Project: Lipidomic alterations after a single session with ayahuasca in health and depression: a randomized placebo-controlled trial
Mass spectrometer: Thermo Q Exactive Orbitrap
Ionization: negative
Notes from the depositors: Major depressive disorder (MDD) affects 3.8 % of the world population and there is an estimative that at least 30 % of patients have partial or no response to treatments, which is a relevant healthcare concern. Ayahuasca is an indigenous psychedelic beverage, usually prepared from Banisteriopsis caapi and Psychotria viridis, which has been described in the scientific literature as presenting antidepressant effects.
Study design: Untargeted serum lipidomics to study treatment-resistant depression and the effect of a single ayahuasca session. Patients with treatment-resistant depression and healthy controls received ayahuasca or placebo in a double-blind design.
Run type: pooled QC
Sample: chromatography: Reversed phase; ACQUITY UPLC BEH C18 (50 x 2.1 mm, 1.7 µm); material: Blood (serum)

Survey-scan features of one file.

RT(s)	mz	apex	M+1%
34	435.8608	1.4e5	-
34	417.3220	8.6e4	-
34	278.0006	4.1e5	-
34	433.9549	2.3e5	-
34	125.9000	1.8e5	-
34	512.8382	1.6e5	-
34	357.9743	1.3e5	-
34	276.9684	1.1e5	-
34	225.7959	8.2e4	-
35	572.8051	2.0e5	-
35	470.2612	6.7e4	-
36	307.9930	3.5e5	-
36	489.2475	1.2e5	-
36	376.8914	1.0e5	-
37	385.9704	2.1e5	-
37	217.0716	7.4e4	-
38	546.2588	1.8e5	37
38	172.9502	9.4e4	-
39	130.9921	2.7e5	-
39	356.9766	1.4e5	-
39	458.0099	1.4e5	-
39	494.8279	1.3e5	-
39	436.8582	1.1e5	-
39	534.8201	8.6e4	-
39	203.0233	7.6e4	-
40	224.0619	1.5e5	-
40	617.7365	1.5e5	-
40	254.9066	9.1e4	-
40	117.0557	7.1e4	-
40	209.9689	4.1e5	-
40	172.9656	1.3e5	-
40	332.8838	1.2e5	-
40	418.9126	7.4e4	-
40	154.9539	7.0e4	-
41	396.9306	1.9e5	-
41	194.9398	9.7e4	-
42	474.8538	1.3e5	-
42	148.9700	1.1e5	-
42	314.8731	1.0e5	-
42	147.9629	9.6e4	-
42	654.8080	8.8e4	-
43	125.9001	1.6e5	-
43	336.9094	1.2e5	-
43	143.9913	9.3e4	-
43	444.8632	4.0e5	-
43	367.8856	2.9e5	-
43	519.2399	2.1e5	-
43	142.9097	2.0e5	-
44	430.9906	2.1e5	-
45	245.0486	4.3e5	-
45	252.8841	4.1e5	-
45	234.8591	4.0e5	-
45	167.8366	3.9e5	-
45	126.9050	3.9e5	-
45	136.8631	3.6e5	-
45	194.9058	3.1e5	-
45	181.0003	2.7e5	-
45	133.9917	2.6e5	-
45	251.9805	2.0e5	-
45	281.9734	1.9e5	-
45	243.0873	1.8e5	-
45	133.0142	1.7e5	-
45	191.0561	1.6e5	-
45	140.9863	1.6e5	-
45	217.1081	1.6e5	-
45	330.8613	1.6e5	-
45	230.0126	1.4e5	-
45	332.8592	1.4e5	-
45	357.0071	1.3e5	-
45	203.0562	1.3e5	-
45	217.0716	1.3e5	-
45	329.1607	1.1e5	-
45	285.1345	8.9e4	-
45	247.0823	7.6e4	-
45	111.0200	7.0e4	-
45	185.0277	6.7e4	-
45	236.8562	3.8e5	-
45	192.9585	3.7e5	-
45	425.0531	3.2e5	30
45	307.0822	3.1e5	-
45	152.8837	3.0e5	-
45	266.8039	3.0e5	-
45	270.7979	3.0e5	-
45	189.0405	2.9e5	-
45	245.1028	2.9e5	-
45	165.0053	2.8e5	-
45	150.8865	2.8e5	-
45	156.9156	2.7e5	-
45	132.9543	2.5e5	-
45	135.8947	2.5e5	-
45	292.8179	2.4e5	-
45	255.0875	2.4e5	-
45	171.8317	2.2e5	-
45	258.9162	2.1e5	-
45	259.0283	2.1e5	-
45	294.8148	2.0e5	-
45	231.0872	2.0e5	-
45	239.0922	1.9e5	-
45	243.1599	1.7e5	-
45	323.0209	1.5e5	-
45	216.9093	1.5e5	-
45	328.7565	1.5e5	-
45	260.8733	1.4e5	-
45	352.7735	1.3e5	-
45	410.7318	1.3e5	-
45	443.2425	1.2e5	-
45	326.7593	1.2e5	-
45	350.7763	1.2e5	-
45	194.9556	1.2e5	-
45	285.2070	1.2e5	-
45	257.1030	1.2e5	-
45	259.0823	1.1e5	-
45	159.0297	1.1e5	-
45	229.1079	1.1e5	-
45	279.9178	1.0e5	-
45	229.1443	1.0e5	-
45	386.7152	1.0e5	-
45	287.1135	9.6e4	-
45	178.8976	9.4e4	-
45	289.1292	9.0e4	-
45	345.1554	8.4e4	-
45	526.6490	8.1e4	-
45	229.0715	8.1e4	-
45	241.0721	8.1e4	-
45	315.1810	7.7e4	-
45	283.1552	7.4e4	-
46	165.0192	3.0e5	-
46	147.0298	3.0e5	-
46	176.9006	2.8e5	-
46	178.0508	2.7e5	-
46	131.0349	2.3e5	-
46	263.1038	1.5e5	-
46	202.9968	1.5e5	-
46	227.0923	1.3e5	-
46	562.9970	1.2e5	-
46	198.9755	1.1e5	-
46	197.0819	9.5e4	-
46	299.1497	9.5e4	-
46	137.8918	8.9e4	-
46	257.1759	8.6e4	-
47	412.8737	4.3e5	-
47	178.9631	3.5e5	-
47	182.0320	3.2e5	-
47	369.1740	2.8e5	-
47	315.1449	2.1e5	-
47	269.9008	2.0e5	-
47	230.9164	1.9e5	-
47	522.8409	1.6e5	-
47	350.8500	1.4e5	-
47	346.8674	1.3e5	-
47	301.1292	1.2e5	-
47	445.2076	1.1e5	-
47	258.9037	1.1e5	-
47	397.2049	1.1e5	-
47	225.1130	9.0e4	-
47	211.0975	8.1e4	-
47	118.0411	8.1e4	-
48	380.0326	2.7e5	-
48	271.9848	2.1e5	-
48	290.8833	1.7e5	-
48	117.0193	1.6e5	-
48	267.1237	1.2e5	-
48	312.9196	1.1e5	-
48	362.9815	1.0e5	-
48	141.0109	4.2e5	-
48	282.9481	2.1e5	-
48	140.9128	2.1e5	-
48	117.0558	1.6e5	-
48	141.0086	1.3e5	-
48	142.9097	1.1e5	-
48	372.8861	9.9e4	-
49	137.0356	1.8e5	-
49	181.0094	1.7e5	-
49	159.1024	1.1e5	-
49	184.0978	7.3e4	-
50	131.0713	1.1e5	-
50	371.1702	1.0e5	-
50	212.8347	7.0e4	-
51	224.0232	2.4e5	-
51	146.9719	1.6e5	-
51	125.8999	1.4e5	-
51	309.1721	8.2e4	-
51	337.9650	7.2e4	-
51	146.0459	1.6e5	-
51	149.0606	1.1e5	-
52	242.1761	3.4e5	-
52	140.9711	2.2e5	-
52	239.1288	1.6e5	-
52	236.1052	1.6e5	-
52	449.1494	7.8e4	-
52	452.0720	7.7e4	-
52	146.9175	7.1e4	-
52	283.1916	6.9e4	-
53	269.1312	2.9e5	-
53	375.1785	2.1e5	-
53	396.1458	2.0e5	-
53	297.0077	1.6e5	-
53	221.1544	1.3e5	-
53	407.1870	1.1e5	-
53	378.1536	1.0e5	-
53	393.1716	1.0e5	-
53	666.0591	7.8e4	-
53	817.5776	7.7e4	-
54	151.0259	1.5e5	-
54	410.1616	1.3e5	-
54	271.2279	1.1e5	-
54	172.9655	1.1e5	-
54	474.9078	1.0e5	-
54	350.1253	8.7e4	-
54	300.2623	7.1e4	-
54	301.1654	6.9e4	-
54	392.9052	4.0e5	-
54	474.8535	2.9e5	34
54	278.0005	2.8e5	-
54	356.9752	1.8e5	38
54	556.8564	1.7e5	-
54	396.8762	1.4e5	-
54	654.8086	1.3e5	59
54	512.8386	1.2e5	-
54	275.9710	1.2e5	-
54	218.9633	1.1e5	-
54	300.9119	9.7e4	-
54	382.9413	9.1e4	-
54	494.8275	8.8e4	-
54	381.0328	7.7e4	-
54	174.9469	7.4e4	-
54	389.1817	7.1e4	-
54	195.1389	6.8e4	-
55	332.8839	1.8e5	-
55	334.9927	1.5e5	-
55	352.9487	1.5e5	-
55	254.9065	1.5e5	-
55	534.8201	1.2e5	-
55	572.8052	1.1e5	-
55	172.9499	1.0e5	-
55	550.7687	8.4e4	-
55	516.8094	8.1e4	-
55	470.2804	7.9e4	-
55	392.8506	7.8e4	-
56	418.9127	3.1e5	20
56	307.9929	2.1e5	-
56	257.0519	9.9e4	-
56	398.9273	7.7e4	-
56	119.0350	3.9e5	-
56	239.0771	3.7e5	-
56	143.0349	3.4e5	-
56	263.0180	1.3e5	-
56	262.9895	1.2e5	-
56	279.0388	1.1e5	-
56	306.0578	9.6e4	-
56	321.0803	9.4e4	-
56	214.8327	8.9e4	-
56	358.8914	8.1e4	-
56	331.1762	7.0e4	-
56	261.1343	6.9e4	-
57	113.0244	3.6e5	-
57	223.0823	3.0e5	-
57	141.0613	2.5e5	-
57	101.0244	2.1e5	-
57	199.0378	1.6e5	-
57	243.0619	1.0e5	-
57	163.0612	9.2e4	-
57	431.2282	7.5e4	-
58	171.0274	3.6e5	-
58	358.9453	3.1e5	-
58	463.0121	1.4e5	-
58	149.0454	1.1e5	-
58	284.9904	9.0e4	-
58	225.1126	7.5e4	-
59	381.0090	3.8e5	-
59	124.0073	3.3e5	-
59	125.9001	1.3e5	-
59	440.9490	1.3e5	-
59	373.0104	1.2e5	-
59	221.0667	1.1e5	-
59	146.9828	1.0e5	-
59	401.2178	7.6e4	-
59	203.0231	7.4e4	-
59	140.9726	2.3e5	-
59	469.0290	1.5e5	-
59	208.9849	1.1e5	-
59	195.0872	1.1e5	-
59	141.0278	1.0e5	-
59	219.0072	9.3e4	-
59	345.0153	9.0e4	-
59	270.9262	7.4e4	-
59	145.0869	6.9e4	-
60	418.9670	1.9e5	-
60	125.0431	1.1e5	-
60	135.0313	1.1e5	-
60	172.1061	9.9e4	-
60	449.0975	8.7e4	-
60	192.9585	8.6e4	-
60	169.1234	8.0e4	-
61	181.0719	2.1e5	-
61	291.0076	2.0e5	-
61	478.9337	2.0e5	24
61	496.8898	1.7e5	-
61	500.9158	1.2e5	-
61	433.2077	9.1e4	-
61	136.0165	8.8e4	-
61	371.1702	7.8e4	-
61	219.0453	7.7e4	-
61	416.8839	7.4e4	-
61	213.0556	7.1e4	-
62	217.0482	2.3e5	-
62	421.1868	1.8e5	-
62	263.0125	1.3e5	-
62	375.1659	6.9e4	-
62	297.1344	1.8e5	-
62	277.1080	1.5e5	-
62	467.3119	1.5e5	-
62	375.1807	1.0e5	-
62	172.9500	8.8e4	-
62	255.1237	7.6e4	-
62	313.1293	7.5e4	-
63	141.0618	2.4e5	-
63	146.9597	1.4e5	-
63	816.5755	1.1e5	-
63	183.0329	8.8e4	-
63	147.0131	7.6e4	-
63	229.1080	6.8e4	-
63	182.9885	6.7e4	-
64	514.3241	1.4e5	-
64	357.1552	1.1e5	-
64	396.1461	9.6e4	-
64	333.1107	8.8e4	-
64	487.3057	8.4e4	-
65	477.2126	3.6e5	21
65	112.0516	9.2e4	-
65	172.9650	9.1e4	-
65	262.0696	8.1e4	-
65	796.3549	1.6e5	-
65	169.9358	6.7e4	-
66	793.3804	3.2e5	63
66	769.3353	1.2e5	-
66	165.0408	8.7e4	-
66	141.0282	8.3e4	-
66	313.1653	8.0e4	-
66	285.0856	7.1e4	-
67	146.9713	1.4e5	-
67	385.9702	1.4e5	-
67	139.0231	9.8e4	-
67	616.8228	8.3e4	-
67	239.0955	7.3e4	-
68	146.9718	1.5e5	-
68	125.9002	1.2e5	-
68	158.0611	1.1e5	-
68	146.9182	7.4e4	-
68	229.1443	9.5e4	-
69	170.0433	7.5e4	-
70	212.0904	2.4e5	-
70	453.1686	7.2e4	-
70	175.9540	7.3e4	-
70	407.1869	6.7e4	-
71	116.0717	3.4e5	-
71	114.0560	2.1e5	-
71	410.1619	1.0e5	-
71	196.0589	1.0e5	-
71	246.0746	8.5e4	-
71	448.8455	6.8e4	-
72	219.1057	2.5e5	-
72	198.0745	1.2e5	-
72	172.9656	9.6e4	-
72	197.1546	7.0e4	-
72	215.1650	6.8e4	-
73	326.1875	2.1e5	-
73	316.9242	1.6e5	-
73	470.2790	7.8e4	-
73	140.9734	1.6e5	-
73	142.0121	7.1e4	-
74	230.0392	2.1e5	-
74	445.1868	1.8e5	36
75	719.3437	2.2e5	42
75	357.9744	8.6e4	-
75	695.2987	8.5e4	-
75	173.0454	7.3e4	-
76	145.0618	4.4e5	-
76	141.0116	3.6e5	-
76	722.3180	1.3e5	44
76	227.0648	9.9e4	-
76	125.9002	9.6e4	-
77	758.0462	1.1e5	-
77	736.1372	7.7e4	-
78	239.0957	7.2e4	-
79	237.9500	7.9e4	-
79	125.8998	9.8e4	-
79	231.9434	6.9e4	-
80	357.1917	8.5e4	-
80	113.0245	7.9e4	-
81	214.9685	9.7e4	-
81	146.9726	1.3e5	-
81	139.0070	7.4e4	-
82	146.9594	1.3e5	-
82	203.0285	7.0e4	-
83	141.0112	3.8e5	-
83	352.9379	1.2e5	-
83	197.0204	7.1e4	-
84	276.9683	7.0e4	-
84	147.9629	1.8e5	-
